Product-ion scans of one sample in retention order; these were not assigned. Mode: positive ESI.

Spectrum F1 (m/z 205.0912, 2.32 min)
```
79.020: 4
105.030: 4
139.045: 7
141.089: 5
144.069: 7
148.046: 6
153.954: 4
161.067: 11
162.061: 6
163.006: 5
163.027: 6
164.082: 6
172.950: 5
176.008: 8
177.004: 6
178.995: 4
181.063: 7
182.951: 6
205.089: 100
```

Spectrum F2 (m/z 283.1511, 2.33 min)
```
99.063: 3
116.043: 3
119.018: 3
151.032: 5
151.068: 3
159.080: 4
169.071: 5
170.063: 5
178.949: 3
179.005: 4
189.091: 3
197.012: 5
203.031: 3
221.114: 3
231.016: 4
235.992: 3
247.136: 3
265.145: 14
269.080: 3
279.077: 4
281.140: 10
283.149: 100
```

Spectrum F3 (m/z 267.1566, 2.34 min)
```
95.085: 7
105.032: 8
152.037: 6
159.080: 8
174.069: 6
187.070: 11
191.076: 9
191.136: 6
192.051: 7
198.967: 11
203.146: 6
204.077: 6
206.120: 8
209.118: 6
215.024: 6
245.078: 11
249.034: 7
249.115: 13
250.110: 7
251.107: 6
257.064: 7
267.158: 100
```

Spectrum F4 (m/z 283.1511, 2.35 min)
```
145.028: 5
167.076: 6
177.140: 6
180.984: 5
188.098: 7
209.009: 4
217.110: 6
221.067: 4
242.016: 6
248.007: 6
249.151: 4
254.072: 4
257.065: 5
259.087: 6
261.077: 4
265.140: 16
267.049: 6
279.081: 7
281.082: 6
281.135: 6
281.272: 5
283.152: 100
```

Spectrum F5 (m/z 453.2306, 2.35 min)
```
81.071: 8
136.924: 8
154.940: 9
181.063: 10
192.001: 11
205.038: 8
219.259: 10
223.133: 8
231.070: 9
233.068: 8
251.144: 8
270.957: 8
279.066: 9
305.110: 9
327.158: 8
334.098: 10
341.063: 7
363.148: 10
369.092: 8
435.223: 36
451.096: 8
453.229: 100
```

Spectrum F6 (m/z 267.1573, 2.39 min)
```
95.075: 4
105.034: 3
112.086: 4
123.115: 3
133.100: 5
142.068: 3
143.068: 3
151.109: 4
171.053: 3
195.073: 3
203.047: 5
203.107: 3
209.112: 3
220.091: 4
221.063: 3
227.085: 3
230.051: 3
231.083: 5
246.908: 3
249.111: 6
250.105: 4
267.155: 100
```

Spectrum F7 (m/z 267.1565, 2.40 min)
```
99.046: 3
105.034: 3
120.991: 3
132.093: 3
152.999: 4
155.072: 3
164.978: 4
194.002: 3
204.122: 3
211.027: 3
211.073: 3
221.041: 4
222.160: 3
223.963: 3
244.027: 3
249.090: 7
249.118: 5
249.146: 3
250.117: 4
253.013: 3
265.104: 4
267.156: 100
```

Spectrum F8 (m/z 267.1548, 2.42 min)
```
79.056: 6
101.052: 8
125.044: 6
125.059: 9
129.051: 6
137.097: 7
146.009: 8
153.025: 9
157.103: 7
162.101: 7
169.118: 6
172.952: 6
181.078: 7
190.119: 6
198.955: 7
221.160: 6
223.002: 7
226.987: 6
239.001: 8
245.117: 9
249.075: 11
267.157: 100
```

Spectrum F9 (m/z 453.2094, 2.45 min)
```
97.063: 5
125.095: 5
148.070: 5
163.075: 4
165.059: 4
188.082: 6
195.076: 4
208.063: 5
224.991: 6
236.081: 8
265.095: 5
267.159: 6
273.098: 5
299.078: 7
331.101: 4
334.101: 6
393.209: 8
405.186: 5
420.161: 6
451.098: 4
451.212: 73
453.209: 100
```

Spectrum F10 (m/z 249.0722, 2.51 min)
```
79.054: 6
83.083: 11
95.042: 6
100.987: 8
121.104: 10
128.058: 6
149.099: 7
152.066: 8
157.092: 6
160.992: 7
161.058: 6
169.071: 11
190.051: 7
197.001: 6
211.029: 8
212.134: 6
217.003: 6
231.096: 8
241.034: 8
249.070: 100
```

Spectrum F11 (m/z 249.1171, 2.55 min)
```
121.107: 1
137.017: 1
139.053: 4
145.018: 6
159.079: 1
161.065: 12
163.030: 7
174.126: 2
181.035: 2
183.077: 5
189.044: 4
195.052: 1
196.083: 3
199.134: 1
205.091: 9
206.101: 1
207.056: 4
227.103: 10
228.110: 2
233.070: 8
247.053: 1
249.117: 100
```

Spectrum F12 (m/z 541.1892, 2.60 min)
```
127.037: 9
140.042: 9
175.034: 12
203.038: 9
205.035: 9
235.093: 11
243.109: 9
265.135: 11
277.088: 13
281.066: 10
283.094: 9
291.113: 12
330.090: 13
338.107: 11
481.167: 9
485.973: 9
497.230: 40
498.492: 11
507.491: 25
523.264: 14
539.258: 12
541.189: 100
```

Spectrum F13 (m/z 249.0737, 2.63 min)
```
86.098: 8
95.085: 6
105.021: 6
141.068: 10
146.034: 7
153.087: 7
161.057: 8
171.086: 10
189.054: 9
190.055: 14
200.068: 6
205.091: 8
207.013: 7
207.101: 8
210.046: 7
215.015: 6
218.120: 8
227.101: 26
237.049: 10
241.103: 7
245.229: 9
249.071: 100
```

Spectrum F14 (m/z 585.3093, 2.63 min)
```
148.110: 8
151.041: 8
207.052: 8
229.892: 7
267.152: 20
268.171: 9
269.131: 8
310.116: 9
326.015: 11
337.107: 22
338.111: 20
355.112: 10
358.147: 8
414.056: 8
430.148: 7
446.111: 10
469.907: 7
515.124: 9
541.246: 23
567.297: 30
583.167: 11
585.310: 100
```

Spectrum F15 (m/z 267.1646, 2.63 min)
```
97.079: 25
105.035: 31
106.036: 22
109.063: 19
125.034: 22
130.069: 24
157.069: 20
158.934: 22
175.137: 26
190.062: 20
192.075: 23
194.065: 28
208.928: 21
210.047: 33
215.018: 46
237.057: 32
242.052: 22
249.114: 100
253.082: 27
257.119: 30
259.066: 20
265.106: 31
```

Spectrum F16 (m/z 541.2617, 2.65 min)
```
95.009: 1
168.977: 2
188.066: 1
240.051: 1
257.099: 1
267.154: 1
306.115: 1
337.106: 2
346.163: 1
366.141: 1
383.108: 1
384.212: 2
409.930: 1
412.211: 1
460.075: 1
469.017: 1
499.502: 1
507.472: 2
535.198: 1
539.169: 2
539.271: 3
541.264: 100
```

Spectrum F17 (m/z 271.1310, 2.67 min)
```
84.081: 4
126.047: 5
145.017: 7
161.067: 8
163.027: 10
166.091: 3
174.071: 3
187.023: 3
189.047: 3
205.092: 5
207.056: 9
208.055: 3
210.057: 4
226.076: 3
227.100: 7
232.131: 3
233.071: 5
240.049: 3
249.118: 13
250.135: 3
251.077: 6
271.130: 100
```

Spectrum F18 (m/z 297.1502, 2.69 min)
```
127.074: 16
168.071: 12
193.109: 15
194.088: 12
199.071: 25
211.077: 18
218.069: 14
219.087: 13
219.148: 18
220.086: 20
223.078: 18
223.122: 12
228.076: 18
233.105: 15
237.093: 45
243.098: 16
277.992: 12
279.100: 18
279.137: 100
280.134: 14
295.169: 23
297.149: 22
```

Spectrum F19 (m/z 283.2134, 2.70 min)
```
75.902: 7
105.033: 10
108.045: 6
112.087: 93
115.074: 6
123.039: 15
149.039: 8
155.087: 7
156.011: 9
161.085: 9
165.088: 9
179.001: 6
191.037: 6
219.055: 8
225.105: 8
251.119: 7
261.030: 6
262.049: 6
263.170: 6
275.098: 8
281.109: 6
283.213: 100
```

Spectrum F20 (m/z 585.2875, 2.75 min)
```
181.049: 4
267.155: 3
337.106: 7
525.288: 9
526.286: 5
583.189: 5
583.293: 100
585.292: 77
```

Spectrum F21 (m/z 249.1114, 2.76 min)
```
83.068: 5
92.053: 7
128.069: 7
129.062: 6
144.057: 5
145.063: 6
161.064: 5
161.097: 9
171.086: 10
173.136: 5
177.041: 5
180.078: 5
187.073: 5
189.091: 11
204.075: 6
213.125: 5
214.056: 6
216.076: 5
218.096: 7
231.107: 5
241.082: 17
249.114: 100
```

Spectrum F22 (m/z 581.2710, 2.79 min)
```
89.059: 3
265.141: 8
267.076: 4
267.157: 100
268.162: 15
269.166: 4
337.105: 16
338.104: 4
523.265: 6
525.289: 4
```

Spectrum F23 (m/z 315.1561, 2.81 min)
```
89.057: 2
105.034: 3
133.086: 2
144.076: 2
145.016: 2
149.059: 30
150.063: 4
163.029: 2
177.114: 2
183.079: 2
189.044: 4
196.083: 2
207.053: 7
218.097: 2
233.070: 6
240.109: 3
249.118: 2
251.082: 6
271.129: 3
277.093: 3
293.143: 9
315.157: 100
```

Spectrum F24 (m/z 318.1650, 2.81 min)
```
87.043: 1
89.061: 1
133.090: 1
149.061: 3
150.061: 4
239.067: 1
315.159: 1
315.658: 2
316.157: 12
316.656: 1
318.165: 100
```

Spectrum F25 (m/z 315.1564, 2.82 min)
```
89.059: 2
105.032: 4
145.019: 2
149.059: 54
150.061: 4
161.064: 2
163.027: 2
166.090: 4
174.076: 3
183.077: 2
189.042: 3
196.083: 2
207.055: 5
210.117: 2
218.099: 2
225.061: 2
233.070: 3
251.079: 4
271.124: 2
277.097: 4
293.141: 7
315.156: 100
```

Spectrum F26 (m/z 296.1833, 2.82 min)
```
76.034: 4
80.054: 40
87.048: 6
89.059: 100
90.060: 6
91.077: 6
102.068: 43
111.072: 10
124.081: 29
133.085: 89
134.090: 5
135.092: 4
142.091: 5
151.096: 5
155.097: 13
177.114: 56
199.125: 9
209.120: 4
221.140: 8
222.038: 4
223.779: 4
279.134: 4
```

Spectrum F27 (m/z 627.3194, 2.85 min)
```
101.059: 1
151.038: 2
179.898: 1
181.053: 2
267.121: 1
301.101: 2
337.101: 2
365.138: 2
371.070: 1
382.109: 1
382.193: 1
463.927: 2
464.271: 1
474.112: 1
543.602: 2
552.620: 1
569.311: 9
570.323: 5
594.968: 1
624.391: 1
625.163: 1
627.320: 100
```

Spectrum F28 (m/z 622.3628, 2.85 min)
```
133.085: 13
177.114: 21
251.150: 20
256.252: 14
267.161: 14
305.140: 20
307.152: 19
309.167: 25
310.188: 16
317.130: 15
319.120: 14
324.190: 13
337.103: 44
365.132: 17
377.108: 14
389.825: 17
569.316: 66
605.279: 19
605.336: 40
619.203: 15
619.238: 14
622.364: 100
```

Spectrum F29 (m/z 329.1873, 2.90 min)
```
87.041: 6
89.060: 100
90.063: 5
122.063: 4
133.084: 52
134.087: 3
144.077: 81
149.060: 17
166.090: 47
173.080: 4
177.112: 29
178.113: 3
188.104: 31
189.108: 3
210.118: 8
217.101: 6
221.136: 8
244.094: 3
265.166: 5
283.177: 10
313.207: 3
329.192: 5
```

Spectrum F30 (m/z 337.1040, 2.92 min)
```
87.045: 1
89.058: 2
133.085: 3
144.078: 2
166.088: 3
177.112: 2
179.001: 1
188.103: 2
189.045: 1
207.052: 1
210.115: 1
218.100: 1
233.071: 1
251.079: 1
262.125: 1
277.098: 1
303.113: 1
315.158: 3
329.188: 1
329.687: 1
335.184: 1
337.105: 100
```

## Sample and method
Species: Homo sapiens
MS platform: maXis
Material: feces
Project: Danone fermentation study
Tags: fecal, fermentation, fermented foods
